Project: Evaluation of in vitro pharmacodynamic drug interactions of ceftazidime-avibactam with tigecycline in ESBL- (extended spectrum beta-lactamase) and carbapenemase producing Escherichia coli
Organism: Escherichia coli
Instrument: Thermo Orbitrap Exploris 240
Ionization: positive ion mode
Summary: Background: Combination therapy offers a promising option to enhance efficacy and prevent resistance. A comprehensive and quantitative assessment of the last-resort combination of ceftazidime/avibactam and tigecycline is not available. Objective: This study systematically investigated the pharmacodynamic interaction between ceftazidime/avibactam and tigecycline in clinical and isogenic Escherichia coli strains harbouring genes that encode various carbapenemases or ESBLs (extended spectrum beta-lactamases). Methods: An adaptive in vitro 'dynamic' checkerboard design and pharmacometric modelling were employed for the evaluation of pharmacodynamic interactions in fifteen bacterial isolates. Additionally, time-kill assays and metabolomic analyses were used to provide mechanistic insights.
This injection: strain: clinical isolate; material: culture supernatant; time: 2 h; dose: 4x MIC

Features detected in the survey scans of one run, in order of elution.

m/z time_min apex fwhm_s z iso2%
380.1789 6.67 7.3e5 5 - -
73.0777 6.67 6.8e5 16 - -
373.2806 6.67 6.5e5 30 - -
318.2019 6.69 4.8e6 12 - -
429.2704 6.69 1.8e6 6 1 -
156.0766 6.69 1.4e6 7 - -
383.2398 6.69 1.2e6 7 - -
475.2217 6.69 1.0e6 5 - -
474.2075 6.69 6.9e5 4 - -
245.1242 6.69 5.8e5 20 - -
118.0882 6.70 5.7e6 9 - -
76.0940 6.70 2.9e6 11 - -
118.0895 6.70 2.3e6 5 - -
116.0871 6.70 1.2e6 5 - -
84.0806 6.70 6.3e5 31 - -
178.0861 6.72 1.4e6 6 - -
312.1662 6.72 1.1e6 8 - -
366.1267 6.72 1.0e6 5 - -
600.3341 6.72 9.4e5 7 1 -
683.3710 6.72 9.2e5 10 1 -
344.1449 6.73 4.4e6 6 1 -
305.1129 6.73 1.6e6 5 - -
181.0970 6.73 1.3e6 10 - -
350.1704 6.73 1.0e6 9 - -
198.1235 6.75 4.1e6 10 - -
484.2872 6.75 2.9e6 6 1 -
459.2080 6.75 2.8e6 5 - -
116.1032 6.75 9.2e5 6 - -
483.1687 6.75 7.0e5 4 - -
399.1085 6.76 2.0e6 6 - -
514.1714 6.76 1.6e6 7 - -
514.1351 6.76 7.8e5 3 - -
513.2663 6.78 8.8e5 6 - -
431.2496 6.78 8.5e5 6 - -
260.1603 6.80 3.7e6 6 1 -
519.2530 6.80 1.9e6 12 1 -
376.1899 6.80 1.3e6 7 1 -
535.2269 6.80 1.3e6 5 - -
282.1421 6.80 9.8e5 4 - -
292.1653 6.81 4.0e6 7 1 -
116.0544 6.81 2.9e6 4 - -
200.1141 6.81 2.9e6 6 - -
275.2074 6.81 1.9e6 59 - -
516.2182 6.81 1.8e6 4 1 -
171.1127 6.81 1.3e6 6 - -
375.2234 6.81 1.3e6 6 - -
401.1549 6.81 1.0e6 6 - -
116.0608 6.81 8.8e5 13 - -
274.1759 6.83 5.7e6 6 1 -
461.2601 6.83 5.2e6 5 1 7
228.1453 6.83 4.0e6 7 1 -
330.2020 6.83 2.8e6 6 - -
199.1441 6.83 1.3e6 7 - -
313.1327 6.83 1.0e6 5 - -
555.3131 6.83 9.3e5 11 - -
296.1576 6.83 6.9e5 5 - -
131.0814 6.83 6.3e5 13 - -
568.3080 6.83 6.1e5 11 - -
381.1531 6.84 9.4e5 8 - -
144.1018 6.84 8.1e5 6 - -
339.1661 6.84 6.4e5 5 - -
121.0871 6.86 6.8e6 16 - -
286.2123 6.86 3.1e6 8 - -
223.1075 6.86 9.8e5 8 - -
570.3242 6.86 9.7e5 11 - -
633.3813 6.86 7.5e5 5 - -
241.1180 6.86 6.7e5 4 - -
365.1791 6.87 1.9e6 7 - -
412.1898 6.87 1.1e6 6 - -
71.0620 6.87 9.8e5 15 - -
561.2914 6.87 7.3e5 4 - -
417.2340 6.87 6.4e5 9 - -
261.1442 6.87 6.2e5 7 - -
574.3441 6.87 6.0e5 13 - -
640.3544 6.89 6.9e6 5 1 -
702.4021 6.89 4.8e6 6 1 -
117.0674 6.89 4.7e6 17 - -
741.3992 6.89 4.7e6 5 1 -
398.1685 6.89 3.9e6 7 1 -
475.2759 6.89 2.3e6 6 1 -
182.0810 6.89 1.2e6 7 - -
783.4117 6.89 1.0e6 4 - -
746.4279 6.89 9.8e5 7 - -
677.3492 6.89 9.6e5 5 - -
148.0603 6.89 9.5e5 7 - -
361.2093 6.89 8.2e5 7 - -
493.2654 6.89 7.2e5 7 - -
645.4172 6.89 7.2e5 6 - -
724.3844 6.89 6.8e5 6 - -
592.3541 6.89 6.7e5 9 - -
142.0861 6.89 6.6e5 23 - -
638.3391 6.89 6.5e5 6 - -
757.3724 6.89 6.3e5 4 - -
213.1596 6.90 3.9e6 6 1 -
572.3283 6.90 3.5e6 7 1 -
143.1177 6.90 2.5e6 11 - -
185.1647 6.90 2.0e6 6 - -
74.0784 6.90 1.5e6 12 - -
68.0493 6.90 1.2e6 14 - -
517.2977 6.90 9.6e5 4 - -
247.1286 6.90 8.2e5 6 - -
318.1445 6.92 5.8e6 10 1 -
458.1918 6.92 3.2e6 6 1 -
228.4172 6.92 1.3e6 8 - -
116.0533 6.94 4.7e6 7 - -
116.0879 6.94 2.7e6 6 - -
700.3862 6.94 1.8e6 5 - -
739.3838 6.94 1.2e6 4 - -
715.3859 6.95 5.8e6 4 1 -
380.1788 6.95 5.3e6 4 1 -
570.3122 6.95 2.3e6 5 1 -
396.1528 6.95 1.8e6 4 - -
744.4123 6.95 1.4e6 5 - -
399.2347 6.95 1.3e6 7 - -
271.1286 6.95 1.1e6 5 - -
515.2817 6.95 9.6e5 6 - -
359.1939 6.95 7.0e5 5 - -
346.1968 6.97 3.6e6 6 1 -
409.2053 6.97 1.3e6 14 - -
272.1602 6.98 6.4e6 6 1 -
240.1340 6.98 1.5e6 11 - -
116.0885 6.98 1.4e6 9 - -
503.2707 6.98 8.4e5 5 - -
442.1969 7.00 1.6e6 5 1 -
451.2183 7.00 9.9e5 5 - -
187.1076 7.01 3.2e6 22 - -
366.1767 7.01 1.8e6 7 - -
275.1235 7.01 1.7e6 4 - -
507.2443 7.01 1.6e6 20 1 -
513.2374 7.01 1.0e6 6 - -
469.2038 7.01 6.2e5 9 - -
237.0868 7.03 6.6e6 9 1 -
400.2187 7.03 1.7e6 8 1 95
195.0874 7.03 1.5e6 11 - -
103.0388 7.03 7.8e5 4 - -
495.2445 7.04 2.3e6 6 1 -
431.2496 7.04 8.3e5 12 - -
177.1021 7.04 7.5e5 5 - -
281.1605 7.06 2.3e6 8 1 -
491.2528 7.06 9.5e5 6 1 -
267.1337 7.07 1.3e6 7 1 -
509.2602 7.07 1.3e6 6 1 -
229.1181 7.07 6.1e5 10 - -
378.1691 7.09 4.4e6 6 1 4
599.3391 7.09 1.6e6 12 1 -
246.1446 7.09 1.2e6 6 - -
317.1816 7.09 6.7e5 6 - -
310.1758 7.10 8.4e5 16 - -
566.2926 7.12 1.0e6 8 1 -
459.2558 7.12 7.5e5 6 - -
417.1798 7.12 7.0e5 6 - -
104.0527 7.14 2.6e6 6 - -
173.0919 7.14 1.2e6 7 - -
302.1821 7.14 1.1e6 5 - -
470.2605 7.14 9.9e5 6 - -
339.1660 7.14 7.8e5 7 - -
399.2348 7.15 5.8e6 7 1 -
272.1967 7.15 5.1e6 6 1 -
358.1606 7.15 2.3e6 4 1 -
496.2872 7.15 1.9e6 9 1 9
371.2286 7.15 1.4e6 6 1 -
527.2817 7.15 1.3e6 23 1 -
477.2372 7.15 1.0e6 9 1 -
217.1181 7.15 9.8e5 17 - -
334.1970 7.15 7.1e5 6 - -
653.3495 7.15 5.8e5 7 - -
313.1214 7.17 1.5e6 7 1 -
489.2551 7.17 1.3e6 7 1 -
230.0922 7.17 1.2e6 13 - -
356.1450 7.17 9.3e5 7 - -
463.2159 7.17 8.6e5 8 1 -
394.1970 7.17 6.1e5 5 - -
513.2814 7.18 3.4e6 9 1 -
143.1177 7.20 3.3e6 7 1 -
171.1127 7.20 1.6e6 6 - -
523.2392 7.20 1.5e6 6 1 -
321.1685 7.20 7.6e5 7 - -
228.4183 7.21 7.0e5 13 - -
70.0638 7.23 3.3e6 7 - -
69.7839 7.23 7.9e5 5 - -
301.1153 7.23 6.6e5 6 - -
557.2597 7.24 5.4e6 5 1 -
280.1310 7.24 2.1e6 4 - -
220.1308 7.24 1.5e6 8 - -
120.0653 7.24 1.5e6 76 - -
60.0433 7.24 7.3e5 9 - -
345.1289 7.24 7.2e5 7 - -
660.3224 7.24 6.2e5 6 1 -
568.2968 7.26 9.8e5 7 1 -
607.3077 7.26 7.7e5 5 - -
202.1267 7.26 6.8e5 8 - -
329.1816 7.28 5.4e6 7 1 -
447.2445 7.28 4.8e6 6 1 -
571.4171 7.28 2.1e6 8 1 -
350.1743 7.28 7.2e5 5 - -
692.3603 7.29 2.4e6 5 1 -
260.1603 7.29 1.3e6 6 - -
400.2187 7.29 1.1e6 12 - -
146.0810 7.29 7.4e5 11 - -
251.1136 7.31 1.3e6 6 - -
302.1708 7.31 1.2e6 20 1 72
305.1129 7.31 1.2e6 5 - -
285.1013 7.31 9.3e5 8 - -
360.1550 7.31 8.6e5 5 - -
276.1340 7.31 8.5e5 5 - -
304.1864 7.31 6.7e5 8 - -
378.1479 7.31 5.7e5 5 - -
626.3499 7.32 5.0e6 5 1 4
272.1967 7.32 3.6e6 7 1 -
452.1901 7.32 1.9e6 6 - -
613.3660 7.32 1.8e6 5 1 -
69.0698 7.32 1.3e6 6 - -
357.2130 7.32 1.3e6 15 1 -
795.4709 7.32 1.1e6 4 1 -
827.4605 7.32 7.8e5 4 - -
291.1549 7.32 7.8e5 6 - -
577.2609 7.32 6.2e5 5 - -
404.2265 7.32 6.1e5 5 - -
303.2024 7.34 7.5e5 7 - -
74.0599 7.34 5.9e5 7 - -
428.2137 7.35 2.7e6 6 1 -
338.1708 7.35 2.6e6 7 - -
410.2032 7.35 2.2e6 5 1 -
173.0919 7.35 1.6e6 6 - -
189.1269 7.35 1.6e6 6 - -
175.0898 7.35 9.4e5 6 - -
468.2812 7.35 8.4e5 14 1 -
385.2191 7.35 8.3e5 6 1 -
274.1760 7.35 7.6e5 10 - -
384.2239 7.35 6.5e5 6 - -
151.0615 7.35 6.4e5 12 - -
283.1260 7.37 1.8e6 7 1 -
331.2086 7.37 1.1e6 6 - -
373.2079 7.37 1.0e6 7 - -
353.1817 7.37 7.2e5 7 - -
409.1715 7.38 5.5e6 6 1 -
197.1283 7.38 3.9e6 6 1 -
330.0595 7.38 3.1e6 5 1 -
365.1817 7.38 1.5e6 6 - -
225.1232 7.38 1.1e6 8 - -
612.3342 7.38 1.0e6 14 - -
459.2446 7.38 6.9e5 5 - -
244.1301 7.38 6.6e5 9 - -
471.2556 7.40 3.0e6 13 1 9
500.3548 7.40 7.0e5 6 1 -
461.2602 7.40 6.9e5 11 - -
452.2135 7.40 6.8e5 7 - -
404.1789 7.40 6.5e5 6 - -
242.1496 7.40 6.0e5 7 - -
387.1395 7.42 1.8e6 5 1 -
116.0731 7.42 1.1e6 7 - -
154.0861 7.42 7.5e5 21 - -
475.2395 7.42 7.4e5 6 - -
594.3125 7.42 7.1e5 6 1 -
550.3077 7.42 5.8e5 7 - -
401.2868 7.43 2.1e6 6 - -
371.2286 7.43 1.8e6 6 - -
332.1813 7.43 6.8e5 11 - -
227.1388 7.43 5.9e5 81 - -
460.3125 7.45 5.1e6 5 1 -
526.3229 7.45 2.4e6 11 1 -
313.1213 7.45 2.0e6 6 1 -
90.0548 7.45 2.0e6 57 - -
299.1000 7.45 1.6e6 5 - -
502.2867 7.45 1.3e6 4 - -
440.2136 7.45 1.3e6 5 1 -
579.3342 7.45 9.6e5 4 - -
454.3019 7.45 9.3e5 15 1 -
339.1739 7.45 6.0e5 5 - -
366.2133 7.46 4.9e6 5 1 -
581.3285 7.46 4.6e6 4 1 -
400.2076 7.46 3.4e6 6 1 -
312.1527 7.46 2.8e6 5 - -
489.3026 7.46 2.7e6 4 - -
509.2114 7.46 2.6e6 4 1 -
188.1011 7.46 2.2e6 6 - -
143.0813 7.46 1.8e6 6 - -
241.1158 7.46 1.2e6 4 - -
271.1529 7.46 9.3e5 4 - -
356.2177 7.46 9.0e5 6 1 -
425.1796 7.46 8.8e5 5 - -
228.4166 7.46 5.7e5 8 - -
452.1902 7.48 4.9e6 6 1 5
74.0599 7.48 2.1e6 6 - -
376.1267 7.48 2.1e6 4 - -
373.2806 7.48 1.1e6 6 - -
219.1268 7.48 1.1e6 6 - -
650.2901 7.48 7.0e5 7 - -
351.0772 7.48 6.9e5 5 - -
291.0741 7.48 6.3e5 4 - -
275.1387 7.48 6.2e5 6 - -
565.2369 7.48 5.8e5 5 - -
183.1127 7.49 5.7e6 6 1 -
513.1718 7.49 5.1e6 3 - -
366.0825 7.49 2.6e6 4 - -
346.1970 7.49 2.3e6 6 1 -
433.2191 7.49 2.2e6 5 1 -
404.1691 7.49 1.1e6 5 - -
285.1012 7.49 8.4e5 7 1 -
507.2109 7.49 6.0e5 3 1 -
295.0454 7.51 6.7e6 4 - -
551.1277 7.51 6.4e6 4 1 18
265.0349 7.51 1.3e6 4 - -
521.1174 7.51 9.4e5 3 - -
119.0490 7.51 9.1e5 11 - -
297.0435 7.51 9.0e5 4 - -
490.1460 7.51 8.6e5 6 1 -
383.1001 7.51 7.0e5 6 - -
384.1528 7.51 5.8e5 7 - -
323.0572 7.52 4.1e6 6 1 7
147.0439 7.52 1.8e6 12 - -
352.1379 7.52 6.0e5 6 - -
136.0755 7.54 6.7e6 11 1 -
420.1529 7.54 5.5e6 7 1 8
333.0845 7.54 2.3e6 5 1 -
104.0705 7.54 1.9e6 32 - -
440.1661 7.54 1.8e6 5 1 -
284.1005 7.54 1.7e6 5 - -
123.0439 7.54 1.6e6 11 - -
555.1331 7.54 1.5e6 6 1 -
210.0638 7.54 1.1e6 4 - -
297.0482 7.54 8.7e5 5 - -
62.0599 7.54 7.8e5 10 - -
171.0746 7.54 6.5e5 13 - -
259.0923 7.55 2.0e6 6 1 -
517.1773 7.55 1.1e6 6 1 -
458.1086 7.55 1.0e6 6 1 -
371.0404 7.55 8.4e5 6 - -
593.0887 7.55 6.6e5 5 1 -
382.1373 7.57 4.6e6 5 1 8
335.0040 7.57 4.5e6 6 1 15
372.9599 7.57 1.6e6 6 1 19
420.0931 7.57 8.0e5 6 - -
104.0705 7.60 3.8e6 6 1 -
87.0439 7.60 1.3e6 6 - -
122.9244 7.60 1.1e6 6 - -
86.0599 7.60 1.0e6 6 - -
270.1559 7.62 3.1e6 4 - -
239.1541 7.62 1.7e6 4 - -
400.2008 7.62 1.4e6 4 1 -
473.2270 7.62 1.3e6 5 1 -
379.0070 7.62 1.0e6 5 - -
435.2711 7.63 7.0e6 6 1 3
407.2650 7.63 5.8e6 6 1 -
281.1008 7.63 4.2e6 5 1 7
292.1168 7.63 2.5e6 4 - -
445.2209 7.63 1.4e6 5 1 -
164.0916 7.63 1.4e6 4 - -
329.0298 7.63 1.0e6 6 1 14
146.0810 7.63 9.2e5 4 - -
254.1610 7.63 8.7e5 4 - -
439.2427 7.63 7.1e5 6 - -
120.0806 7.65 2.3e6 13 - -
265.0349 7.65 1.7e6 5 - -
244.2130 7.65 8.1e5 6 - -
74.0598 7.66 6.1e5 5 - -
404.1692 7.68 1.6e6 4 - -
411.2365 7.68 1.5e6 4 - -
225.1708 7.68 8.4e5 4 - -
433.2191 7.68 7.8e5 6 1 -
289.0616 7.69 4.6e6 4 - -
275.2075 7.69 3.7e6 23 1 -
509.2116 7.69 2.6e6 4 1 -
328.1266 7.69 1.1e6 5 - -
592.2482 7.69 1.1e6 4 - -
521.2477 7.69 7.8e5 4 - -
303.2024 7.71 2.2e6 5 1 -
454.3020 7.71 2.0e6 11 1 -
420.1528 7.71 1.9e6 5 1 -
500.3551 7.71 1.4e6 6 1 -
555.3858 7.71 1.4e6 12 1 -
427.2548 7.71 1.3e6 5 1 -
471.2558 7.71 1.1e6 6 1 -
74.0599 7.71 9.5e5 3 - -
190.0531 7.71 9.2e5 5 - -
226.1185 7.71 6.4e5 5 - -
571.2652 7.72 1.4e6 6 1 -
447.2447 7.72 1.4e6 6 1 -
233.0953 7.72 1.1e6 5 - -
434.1921 7.72 9.6e5 5 - -
162.1124 7.72 7.2e5 8 - -
133.0316 7.74 1.6e6 22 1 5
554.2925 7.74 1.5e6 11 1 -
740.3927 7.74 7.1e5 9 1 -
721.3867 7.74 6.8e5 14 - -
373.2079 7.74 6.4e5 6 1 -
290.1708 7.75 2.1e6 6 1 -
462.1980 7.75 1.6e6 6 1 -
225.0981 7.77 5.3e6 8 - -
173.1283 7.77 3.0e6 6 1 -
201.1233 7.77 2.0e6 7 1 -
277.0850 7.77 1.4e6 6 1 -
215.1270 7.77 8.6e5 5 - -
344.2542 7.77 5.8e5 4 - -
336.1586 7.79 1.6e6 9 1 -
143.0814 7.79 1.1e6 12 - -
300.2028 7.79 9.3e5 7 1 -
400.2077 7.80 3.5e6 8 1 11
272.1967 7.80 2.0e6 10 1 -
199.1076 7.80 1.3e6 6 1 -
